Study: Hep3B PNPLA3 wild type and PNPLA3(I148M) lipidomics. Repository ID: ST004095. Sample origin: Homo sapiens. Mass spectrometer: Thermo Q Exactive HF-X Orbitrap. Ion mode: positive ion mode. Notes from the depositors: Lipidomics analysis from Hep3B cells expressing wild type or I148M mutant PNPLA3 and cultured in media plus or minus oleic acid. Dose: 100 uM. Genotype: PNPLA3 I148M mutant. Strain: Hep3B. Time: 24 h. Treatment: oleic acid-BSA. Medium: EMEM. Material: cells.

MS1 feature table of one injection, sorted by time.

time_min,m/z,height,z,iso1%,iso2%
12.85,302.790,1.5e6,-,-,-
12.87,764.542,5.0e6,1,44,-
12.87,1881.395,2.3e6,1,115,-
12.88,744.614,7.4e6,-,-,-
12.88,750.526,3.5e6,-,-,-
12.88,1860.376,3.3e6,2,164,-
12.88,1872.370,1.6e6,-,-,-
12.89,339.289,9.7e5,-,-,-
12.91,1580.165,3.3e6,1,87,-
12.91,1000.901,2.3e6,1,69,-
12.92,1541.121,1.7e6,-,-,-
12.92,811.649,1.1e6,-,-,-
12.94,1534.101,2.5e6,1,129,-
12.95,768.618,5.7e6,1,56,-
12.95,1562.115,5.7e6,-,-,-
12.95,1564.123,2.9e6,1,66,-
12.95,768.447,2.6e6,-,-,-
12.95,768.933,1.9e6,-,-,-
12.95,768.707,1.8e6,-,-,-
12.95,1005.856,1.6e6,-,-,-
12.95,1586.125,1.2e6,-,-,-
12.97,1578.147,3.1e6,1,89,-
12.97,1919.876,1.9e6,1,179,-
12.97,1929.401,1.3e6,-,-,-
12.98,1547.602,2.2e6,-,-,-
12.98,1920.379,2.1e6,2,159,-
12.98,763.356,1.9e6,-,-,-
12.99,963.905,5.2e6,1,57,19
12.99,1563.119,4.5e6,-,-,-
12.99,1502.114,1.6e6,1,78,-
12.99,806.505,1.6e6,-,-,-
12.99,607.557,1.4e6,-,-,-
12.99,552.535,1.2e6,-,-,-
12.99,1588.129,1.1e6,-,-,-
13.01,658.540,4.9e6,-,-,-
13.01,762.366,4.3e6,-,-,-
13.01,786.710,2.0e6,-,-,-
13.01,775.833,1.9e6,-,-,-
13.01,768.164,1.5e6,-,-,-
13.01,786.466,1.4e6,-,-,-
13.01,1930.893,1.2e6,2,127,-
13.01,534.524,1.1e6,-,-,-
13.01,767.769,7.0e5,-,-,-
13.02,653.549,3.0e6,-,-,-
13.02,1486.084,2.7e6,1,74,-
13.02,214.353,2.6e6,-,-,-
13.02,863.635,1.7e6,-,-,-
13.02,754.490,1.6e6,-,-,-
13.02,578.522,1.5e6,-,-,-
13.02,774.560,8.9e5,-,-,-
13.02,755.480,8.4e5,-,-,-
13.04,760.666,2.4e6,-,-,-
13.04,787.518,2.3e6,-,-,-
13.04,1584.116,2.2e6,1,95,-
13.04,540.535,1.3e6,-,-,-
13.04,537.535,1.2e6,-,-,-
13.04,1589.134,8.4e5,-,-,-
13.04,760.199,6.9e5,-,-,-
13.05,1551.132,1.1e6,-,-,-
13.05,496.420,5.7e5,-,-,-
13.07,760.503,2.5e6,-,-,-
13.07,654.553,1.9e6,-,-,-
13.07,1576.144,1.4e6,1,120,-
13.07,786.994,9.5e5,-,-,-
13.07,1283.822,6.1e5,-,-,-
13.08,866.589,2.5e6,1,51,-
13.08,659.543,2.1e6,-,-,-
13.08,790.595,1.0e6,-,-,-
13.08,786.445,6.6e5,-,-,-
13.10,339.289,3.9e6,1,23,-
13.10,828.574,1.6e6,1,61,-
13.10,1552.132,9.8e5,-,-,-
13.10,787.713,7.9e5,-,-,-
13.10,777.566,6.5e5,-,-,-
13.10,870.552,5.9e5,-,-,-
13.11,733.621,5.2e6,1,52,-
13.11,832.583,2.4e6,1,48,-
13.11,667.529,2.3e6,1,51,-
13.11,550.629,1.4e6,-,-,-
13.13,689.511,2.8e6,1,56,-
13.13,705.485,1.8e6,1,50,-
13.13,787.535,1.7e6,-,-,-
13.13,1449.090,1.2e6,1,106,-
13.13,786.465,9.7e5,-,-,-
13.13,1568.157,7.3e5,-,-,-
13.13,1570.173,6.4e5,-,-,-
13.14,760.648,1.8e6,-,-,-
13.14,1475.105,1.5e6,1,124,-
13.14,838.556,8.8e5,-,-,-
13.14,1599.213,8.5e5,-,-,-
13.14,1001.905,7.5e5,-,-,-
13.16,302.794,6.1e5,-,-,-
13.16,828.507,5.8e5,-,-,-
13.17,831.641,1.1e6,-,-,-
13.18,703.574,1.4e6,-,-,-
13.18,1352.878,9.7e5,1,68,-
13.18,1553.134,8.0e5,-,-,-
13.18,787.494,7.0e5,-,-,-
13.18,785.086,6.6e5,-,-,-
13.20,794.605,3.0e6,1,53,-
13.20,752.560,1.5e6,1,40,-
13.20,1357.833,1.1e6,1,64,-
13.20,282.279,1.0e6,-,-,-
13.20,1506.137,1.0e6,-,-,-
13.20,1518.146,8.1e5,1,103,-
13.20,591.535,7.2e5,-,-,-
13.20,1533.156,7.1e5,-,-,-
13.20,769.597,7.1e5,-,-,-
13.20,786.419,6.4e5,3,135,-
13.21,766.535,4.6e6,1,46,-
13.21,604.538,4.3e6,-,-,-
13.21,1488.101,1.9e6,1,65,41
13.21,1335.850,1.5e6,1,87,-
13.21,566.551,1.1e6,-,-,-
13.21,944.557,6.6e5,-,-,-
13.21,775.561,6.3e5,-,-,-
13.23,660.556,1.4e6,-,-,-
13.23,1149.770,8.4e5,-,-,-
13.23,876.570,7.9e5,-,-,-
13.23,809.084,7.2e5,-,-,-
13.24,1482.903,1.3e6,1,95,-
13.26,796.076,8.9e5,-,-,-
13.27,759.222,8.0e6,-,-,-
13.27,760.220,6.3e6,1,46,22
13.27,840.577,1.6e6,1,40,-
13.27,1148.766,1.2e6,-,-,-
13.27,934.638,9.0e5,-,-,-
13.27,805.577,8.7e5,-,-,-
13.27,850.562,7.4e5,-,-,-
13.29,824.556,3.8e6,1,52,-
13.29,809.650,2.7e6,1,43,-
13.29,842.590,1.3e6,1,43,-
13.29,802.575,7.9e5,-,-,-
13.29,700.607,7.1e5,-,-,-
13.29,716.553,7.1e5,-,-,-
13.30,631.566,7.0e6,1,44,12
13.30,908.622,6.8e6,1,62,19
13.30,891.596,2.6e6,1,59,-
13.30,830.638,1.8e6,-,-,-
13.30,820.620,1.5e6,-,-,-
13.30,779.566,1.3e6,-,-,-
13.32,798.541,2.3e6,-,-,-
13.32,913.577,1.2e6,-,-,-
13.32,1027.913,1.1e6,1,68,-
13.32,704.578,7.6e5,-,-,-
13.33,1279.824,2.5e6,1,104,35
13.33,835.602,2.4e6,-,-,-
13.33,754.616,1.7e6,1,24,-
13.33,804.621,1.2e6,-,-,-
13.33,788.541,8.6e5,-,-,-
13.33,659.513,6.8e5,-,-,-
13.33,772.641,5.7e5,-,-,-
13.35,756.553,6.9e6,1,51,-
13.35,745.657,1.8e6,1,37,-
13.35,762.527,7.2e5,1,44,-
13.36,818.606,8.0e6,1,46,-
13.36,438.379,8.3e5,-,-,-
13.36,877.573,5.7e5,-,-,-
13.38,799.544,1.2e6,1,53,-
13.38,730.662,5.7e5,-,-,-
13.39,834.598,5.4e6,-,-,-
13.39,1106.756,1.9e6,1,69,-
13.39,759.636,1.6e6,1,76,-
13.39,1006.860,9.5e5,-,-,-
13.39,214.353,8.7e5,-,-,-
13.39,1323.041,6.2e5,1,66,-
13.41,1349.059,1.5e6,1,78,32
13.41,771.636,1.0e6,-,-,-
13.41,829.679,1.0e6,-,-,-
13.41,1104.943,9.7e5,-,-,-
13.41,1103.940,8.4e5,-,-,-
13.42,563.464,3.4e6,1,33,-
13.42,806.569,3.1e6,1,48,-
13.42,1129.956,2.7e6,1,84,34
13.42,558.509,1.7e6,1,31,-
13.42,1309.837,1.0e6,1,59,-
13.42,579.439,7.7e5,-,-,-
13.42,523.472,7.3e5,-,-,-
13.45,745.622,4.9e6,1,43,13
13.45,549.487,4.5e6,1,33,-
13.45,285.242,4.1e6,1,22,-
13.45,1375.074,1.0e6,1,102,48
13.46,1155.971,7.2e6,1,74,32
13.46,605.454,5.5e6,1,37,15
13.46,1151.016,7.8e5,-,-,-
13.46,850.631,7.8e5,1,53,-
13.46,1171.946,7.6e5,1,73,-
13.46,846.600,7.4e5,-,-,-
13.48,1205.986,1.4e6,1,78,-
13.48,688.551,1.1e6,-,-,-
13.48,848.616,6.5e5,-,-,-
13.49,1080.740,2.9e6,1,54,20
13.51,617.514,1.3e6,1,48,-
13.53,820.583,8.9e6,1,54,-
13.53,313.273,4.1e6,1,21,-
13.53,706.538,3.5e6,1,46,11
13.53,655.469,2.9e6,1,47,18
13.53,1232.003,2.4e6,1,90,45
13.53,818.568,9.8e5,-,-,-
13.53,287.237,9.2e5,-,-,-
